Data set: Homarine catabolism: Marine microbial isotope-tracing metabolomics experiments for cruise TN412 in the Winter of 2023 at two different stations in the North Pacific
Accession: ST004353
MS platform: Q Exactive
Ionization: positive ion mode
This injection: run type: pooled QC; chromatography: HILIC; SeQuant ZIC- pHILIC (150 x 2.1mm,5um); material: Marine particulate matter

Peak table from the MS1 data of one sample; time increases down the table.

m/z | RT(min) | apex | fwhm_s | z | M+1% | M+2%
224.950 | 24.15 | 3.8e4 | 11 | - | - | -
153.091 | 24.15 | 3.5e4 | 26 | - | - | -
138.983 | 24.15 | 3.3e4 | 4 | - | - | -
101.026 | 24.17 | 2.9e5 | 5 | - | - | -
96.958 | 24.17 | 2.6e5 | 13 | - | - | -
77.039 | 24.17 | 2.2e5 | 24 | - | - | -
217.107 | 24.17 | 5.0e4 | 30 | - | - | -
82.978 | 24.17 | 4.5e4 | 7 | - | - | -
92.043 | 24.17 | 3.2e4 | 28 | - | - | -
80.980 | 24.18 | 3.1e5 | 16 | - | - | -
91.055 | 24.18 | 6.0e4 | 24 | - | - | -
81.981 | 24.18 | 4.8e4 | 11 | - | - | -
165.012 | 24.20 | 7.2e4 | 11 | - | - | -
123.010 | 24.20 | 6.4e4 | 13 | - | - | -
310.906 | 24.20 | 5.9e4 | 15 | - | - | -
72.045 | 24.20 | 4.5e4 | 27 | - | - | -
392.287 | 24.20 | 4.1e4 | 26 | - | - | -
284.927 | 24.21 | 2.7e5 | 16 | - | - | -
233.112 | 24.21 | 1.6e5 | 54 | - | - | -
416.870 | 24.21 | 1.1e5 | 15 | - | - | -
219.047 | 24.21 | 1.1e5 | 51 | - | - | -
286.924 | 24.21 | 7.8e4 | 12 | - | - | -
180.964 | 24.21 | 6.8e4 | 7 | - | - | -
376.878 | 24.21 | 6.6e4 | 11 | - | - | -
189.957 | 24.21 | 6.3e4 | 5 | - | - | -
166.975 | 24.21 | 6.2e4 | 7 | - | - | -
79.018 | 24.21 | 5.7e4 | 14 | - | - | -
128.082 | 24.21 | 5.1e4 | 9 | - | - | -
115.076 | 24.21 | 4.8e4 | 28 | - | - | -
100.988 | 24.21 | 4.6e4 | 9 | - | - | -
163.978 | 24.23 | 7.4e4 | 5 | - | - | -
88.051 | 24.23 | 5.4e4 | 12 | - | - | -
107.086 | 24.23 | 5.0e4 | 28 | - | - | -
234.077 | 24.24 | 2.8e5 | 18 | - | - | -
350.899 | 24.24 | 1.5e5 | 16 | - | - | -
94.547 | 24.24 | 8.4e4 | 4 | - | - | -
137.984 | 24.24 | 8.4e4 | 11 | - | - | -
484.896 | 24.24 | 8.3e4 | 7 | - | - | -
116.071 | 24.24 | 7.0e4 | 59 | - | - | -
141.996 | 24.24 | 6.0e4 | 9 | - | - | -
